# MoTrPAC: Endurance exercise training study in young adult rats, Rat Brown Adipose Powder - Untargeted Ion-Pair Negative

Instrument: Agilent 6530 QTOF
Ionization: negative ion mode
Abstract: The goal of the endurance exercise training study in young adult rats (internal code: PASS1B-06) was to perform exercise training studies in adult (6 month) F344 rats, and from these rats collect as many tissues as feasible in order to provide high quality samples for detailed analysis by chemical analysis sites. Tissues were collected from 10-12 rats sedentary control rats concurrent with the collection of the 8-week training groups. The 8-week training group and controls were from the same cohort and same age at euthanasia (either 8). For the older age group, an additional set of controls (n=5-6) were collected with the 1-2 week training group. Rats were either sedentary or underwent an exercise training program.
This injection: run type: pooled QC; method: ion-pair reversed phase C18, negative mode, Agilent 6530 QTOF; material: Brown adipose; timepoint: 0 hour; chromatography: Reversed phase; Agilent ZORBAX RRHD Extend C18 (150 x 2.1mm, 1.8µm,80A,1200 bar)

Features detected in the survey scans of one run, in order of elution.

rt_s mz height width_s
893 335.190 2.9e3 4
893 415.354 2.4e3 6
893 1089.989 2.3e3 13
893 1001.474 2.2e3 6
894 429.261 1.1e4 6
894 566.331 1.0e4 7
894 531.347 9.4e3 6
894 666.299 8.5e3 6
894 844.517 7.9e3 6
894 588.314 5.2e3 6
894 528.277 3.7e3 4
894 297.244 3.6e3 10
894 503.335 2.9e3 7
894 402.262 2.7e3 8
894 1013.266 2.4e3 8
895 750.072 8.1e3 11
895 835.050 6.0e3 12
895 920.027 4.9e3 12
895 1005.008 3.2e3 12
895 367.218 2.4e3 6
895 852.583 2.3e3 9
896 594.302 2.7e3 5
897 812.455 3.3e3 5
898 826.470 1.1e4 7
898 609.257 1.0e4 6
898 436.252 9.2e3 5
898 892.519 6.0e3 6
898 694.234 5.8e3 5
898 850.470 5.4e3 6
898 714.299 4.9e3 9
898 848.453 3.7e3 10
898 435.211 3.3e3 5
898 944.943 3.0e3 6
898 1026.320 2.7e3 9
898 303.233 2.4e3 7
899 279.233 1.0e4 6
899 755.210 7.9e3 7
899 953.494 6.4e3 6
899 1002.321 5.8e3 8
899 1001.563 4.8e3 4
899 482.349 3.4e3 4
899 1010.141 2.3e3 4
900 582.281 9.8e3 8
900 945.230 7.7e3 7
900 687.324 7.3e3 5
900 1128.588 7.2e3 4
900 684.349 7.0e3 5
900 1030.209 5.2e3 7
900 840.187 4.5e3 7
900 1091.643 3.7e3 6
900 446.287 3.6e3 5
900 854.501 3.5e3 4
900 423.250 3.3e3 4
900 1114.623 3.2e3 5
900 925.165 3.0e3 4
900 1115.184 2.9e3 5
900 383.291 2.2e3 4
901 656.266 1.0e4 5
901 655.421 9.3e3 5
901 1052.335 8.9e3 8
901 543.306 6.1e3 6
901 1104.587 6.1e3 4
901 546.284 3.8e3 5
901 741.246 3.4e3 4
901 399.250 3.3e3 4
901 213.186 2.8e3 4
901 1189.565 2.7e3 4
901 826.222 2.5e3 4
902 557.362 9.1e3 5
902 948.371 6.9e3 6
902 646.233 5.5e3 6
902 540.332 4.4e3 6
902 1090.620 4.2e3 4
902 620.359 4.1e3 4
902 731.211 3.9e3 6
902 1121.678 2.8e3 4
903 412.252 6.8e3 5
903 1080.587 5.6e3 5
903 558.288 5.0e3 4
903 1097.677 4.5e3 4
903 830.500 4.1e3 5
903 544.289 3.6e3 4
903 1165.566 2.9e3 4
903 816.484 2.6e3 5
903 816.189 2.5e3 7
903 929.494 2.3e3 9
904 858.532 7.3e3 5
904 1006.209 7.0e3 7
904 271.229 4.6e3 5
904 349.205 4.5e3 5
904 564.332 2.6e3 5
905 881.569 7.2e3 5
905 532.193 6.0e3 4
905 496.270 5.6e3 4
905 1091.186 4.4e3 8
905 617.170 3.8e3 5
905 702.147 3.5e3 4
905 444.240 3.4e3 4
905 1176.163 3.3e3 8
905 943.510 2.8e3 6
905 671.353 2.3e3 6
906 603.404 1.1e4 12
906 424.177 9.8e3 12
906 251.202 5.3e3 5
906 433.237 4.4e3 6
906 594.132 4.4e3 12
906 496.231 3.2e3 7
906 614.332 3.2e3 6
906 409.306 2.1e3 5
907 1050.319 6.4e3 6
907 767.260 5.7e3 5
907 568.254 5.4e3 5
907 472.303 4.5e3 6
907 342.265 4.4e3 4
907 567.290 4.2e3 5
907 852.237 3.6e3 5
907 937.214 2.7e3 4
907 696.249 2.4e3 4
907 568.314 2.4e3 10
908 307.195 8.3e3 4
908 405.261 6.6e3 5
908 628.362 6.3e3 5
908 647.322 5.7e3 5
908 611.272 5.6e3 5
908 469.293 4.0e3 6
908 716.316 2.1e3 5
909 897.231 8.7e3 6
909 982.209 6.6e3 5
909 1052.652 6.4e3 4
909 639.327 4.4e3 5
909 636.350 4.0e3 5
909 834.532 3.8e3 7
909 1137.628 3.3e3 4
909 1076.652 3.1e3 6
909 680.366 2.8e3 7
909 566.348 2.7e3 4
909 445.293 2.6e3 6
909 570.324 2.5e3 11
909 820.515 2.5e3 5
909 569.321 2.5e3 8
909 1161.631 2.2e3 4
910 573.422 6.5e3 5
910 1067.186 5.5e3 6
910 656.831 4.7e3 14
910 1152.163 3.7e3 6
910 883.586 2.8e3 7
911 389.309 9.3e3 23
911 558.208 7.7e3 5
911 643.185 7.0e3 4
911 607.261 6.4e3 6
911 728.163 4.1e3 5
911 813.140 4.0e3 4
911 629.244 3.8e3 4
911 406.264 3.6e3 7
911 367.232 3.2e3 14
911 898.117 3.2e3 4
911 656.365 3.0e3 5
911 457.401 2.6e3 4
911 592.321 2.3e3 8
911 239.201 2.2e3 8
912 594.268 9.0e3 5
912 381.232 8.6e3 6
912 470.262 7.5e3 34
912 297.244 4.7e3 7
912 679.251 4.7e3 4
912 679.111 4.1e3 11
912 764.226 3.7e3 4
912 764.088 3.7e3 9
912 593.367 3.2e3 5
912 657.277 3.1e3 5
912 100.934 2.4e3 9
912 849.065 2.2e3 11
912 934.041 2.2e3 9
913 459.298 7.5e3 5
913 571.854 6.3e3 14
913 486.876 5.9e3 13
913 640.346 5.5e3 6
913 604.407 5.0e3 11
913 741.808 4.5e3 12
913 356.281 3.0e3 4
914 502.294 8.2e3 5
914 886.211 7.5e3 5
914 435.297 6.9e3 5
914 971.188 6.1e3 5
914 593.304 4.4e3 5
914 923.653 4.4e3 4
914 368.280 4.1e3 5
914 398.327 3.7e3 4
914 1141.145 3.3e3 5
914 911.764 3.1e3 11
914 719.274 2.9e3 4
914 316.921 2.9e3 15
914 1030.614 2.8e3 6
914 801.527 2.3e3 4
915 604.362 1.1e4 6
915 801.233 8.9e3 5
915 458.349 7.4e3 6
915 563.270 7.3e3 5
915 461.323 7.1e3 8
915 431.277 7.0e3 5
915 425.258 5.9e3 5
915 401.899 5.7e3 13
915 549.320 5.5e3 6
915 692.314 5.1e3 4
915 1056.164 4.8e3 5
915 231.944 4.3e3 13
915 543.326 4.3e3 5
915 713.354 4.1e3 4
915 648.248 4.0e3 4
915 161.093 3.8e3 6
915 826.787 3.8e3 13
915 386.195 3.4e3 4
915 205.083 3.2e3 6
915 673.368 3.1e3 6
915 585.304 2.9e3 8
915 733.226 2.7e3 4
915 996.742 2.6e3 12
915 383.222 2.4e3 7
915 940.622 2.4e3 3
915 540.351 2.1e3 4
916 687.384 6.9e3 5
916 924.370 6.6e3 5
916 668.314 6.2e3 5
916 753.292 4.2e3 5
916 469.284 3.8e3 5
916 506.290 3.6e3 4
916 684.408 3.2e3 5
916 838.268 2.7e3 4
916 526.457 2.3e3 4
917 1019.650 6.8e3 5
917 481.330 5.2e3 4
917 707.211 4.2e3 4
917 792.187 3.5e3 3
917 1041.630 3.5e3 5
917 1126.608 2.4e3 5
917 914.608 2.1e3 4
918 362.195 9.4e3 5
918 359.221 8.6e3 5
918 622.234 6.2e3 5
918 534.282 5.2e3 5
918 528.474 3.5e3 12
918 814.259 2.5e3 9
918 664.415 2.4e3 5
918 515.277 2.3e3 6
918 1102.666 2.1e3 4
919 1032.588 8.0e3 5
919 540.332 5.8e3 5
919 820.516 4.1e3 7
919 382.296 3.7e3 5
919 721.326 3.2e3 7
919 530.303 3.2e3 6
919 520.305 2.9e3 5
919 727.413 2.4e3 6
919 385.272 2.2e3 8
920 1134.655 5.0e3 6
920 806.501 4.6e3 8
920 414.269 4.6e3 4
920 807.508 4.1e3 7
920 143.992 3.9e3 18
920 804.535 3.0e3 4
920 391.208 2.3e3 4
920 792.484 2.2e3 8
921 982.670 3.2e3 5
921 724.303 3.2e3 9
921 376.253 3.1e3 4
921 904.567 3.1e3 6
921 353.217 2.5e3 9
922 484.364 7.6e3 6
922 950.386 6.7e3 6
922 1067.186 5.9e3 10
922 742.272 4.9e3 5
922 1067.648 4.8e3 6
922 351.221 4.4e3 5
922 1152.626 4.2e3 4
922 569.344 3.9e3 6
922 568.345 3.7e3 6
922 381.247 3.1e3 9
922 205.083 2.8e3 6
922 494.214 2.4e3 6
922 502.373 2.3e3 8
922 495.301 2.2e3 45
923 982.208 8.4e3 10
923 620.321 6.2e3 9
923 487.340 5.7e3 6
923 684.298 4.9e3 5
923 401.266 3.0e3 5
923 827.249 3.0e3 5
923 1026.320 2.8e3 7
924 1058.603 8.5e3 5
924 1143.581 5.0e3 5
924 485.283 4.1e3 6
924 966.640 3.5e3 4
925 957.595 1.0e4 5
925 818.204 9.2e3 6
925 903.182 5.2e3 7
925 541.290 4.4e3 5
925 363.222 2.9e3 5
925 1064.554 2.5e3 5
925 622.373 2.4e3 6
926 437.292 8.3e3 5
926 1084.619 8.1e3 5
926 665.341 7.9e3 6
926 662.366 6.9e3 6
926 1163.646 5.1e3 7
926 613.287 5.0e3 5
926 988.160 4.7e3 7
926 1169.597 4.2e3 5
926 566.351 2.6e3 6
926 1073.136 2.5e3 7
926 560.381 2.4e3 4
926 832.517 2.2e3 6
926 1075.693 2.1e3 4
927 1189.662 5.9e3 6
927 498.247 3.7e3 6
927 630.378 3.3e3 5
927 698.265 2.5e3 6
928 524.305 8.6e3 5
928 1008.225 8.2e3 6
928 529.426 5.9e3 5
928 748.551 5.6e3 5
928 1093.203 5.4e3 8
928 633.353 4.8e3 6
928 435.252 4.7e3 6
928 729.386 4.1e3 5
928 420.198 3.7e3 6
928 417.225 3.0e3 5
929 395.249 6.8e3 4
929 848.581 6.0e3 5
929 1178.179 4.3e3 6
929 1052.335 3.5e3 10
929 435.130 3.5e3 5
929 457.402 2.2e3 5
930 607.496 4.7e3 4
930 677.456 3.5e3 4
930 494.215 2.9e3 5
930 581.321 2.5e3 12
930 509.150 2.1e3 6
931 411.298 3.2e3 6
931 485.333 2.8e3 4
932 439.276 4.3e3 5
932 1120.668 4.0e3 5
932 506.301 2.8e3 6
932 461.331 2.5e3 4
932 455.313 2.4e3 5
932 444.307 2.2e3 6
933 241.218 8.8e3 5
933 1109.187 8.8e3 6
933 1194.163 6.4e3 6
933 1058.594 4.0e3 4
933 1094.652 4.0e3 5
933 1179.631 2.4e3 5
933 766.302 2.1e3 6
933 763.327 2.1e3 4
934 606.240 6.7e3 6
934 743.446 3.8e3 7
934 518.286 3.0e3 4
934 483.301 2.5e3 5
934 526.458 2.3e3 12
934 1031.127 2.2e3 5
934 499.280 2.1e3 5
935 691.217 6.7e3 6
935 776.193 4.6e3 6
935 861.171 3.0e3 6
935 946.149 3.0e3 6
935 925.540 2.3e3 3
935 527.327 2.2e3 5
936 538.351 7.4e3 7
936 470.214 5.7e3 5
936 485.145 5.1e3 5
936 504.312 4.3e3 5
936 467.240 4.0e3 5
936 798.566 4.0e3 4
936 708.396 3.0e3 5
936 711.282 2.7e3 5
936 824.591 2.4e3 8
936 714.433 2.4e3 4
936 796.258 2.2e3 7
937 623.416 1.1e4 7
937 609.350 9.4e3 5
937 737.487 5.5e3 5
938 716.237 1.0e4 6
938 801.215 7.9e3 5
938 466.295 6.7e3 6
938 886.192 6.1e3 5
938 546.284 4.5e3 5
938 971.170 3.7e3 7
938 606.377 3.7e3 6
938 1056.149 3.3e3 6
938 358.297 3.2e3 3
938 1141.123 3.2e3 6
938 594.344 3.0e3 5
938 558.259 2.4e3 5
938 812.583 2.3e3 4
938 520.313 2.3e3 6
939 560.225 6.5e3 6
939 645.201 6.1e3 6
939 730.179 5.9e3 5
939 605.455 5.2e3 3
939 985.109 3.4e3 5
939 815.155 3.3e3 6
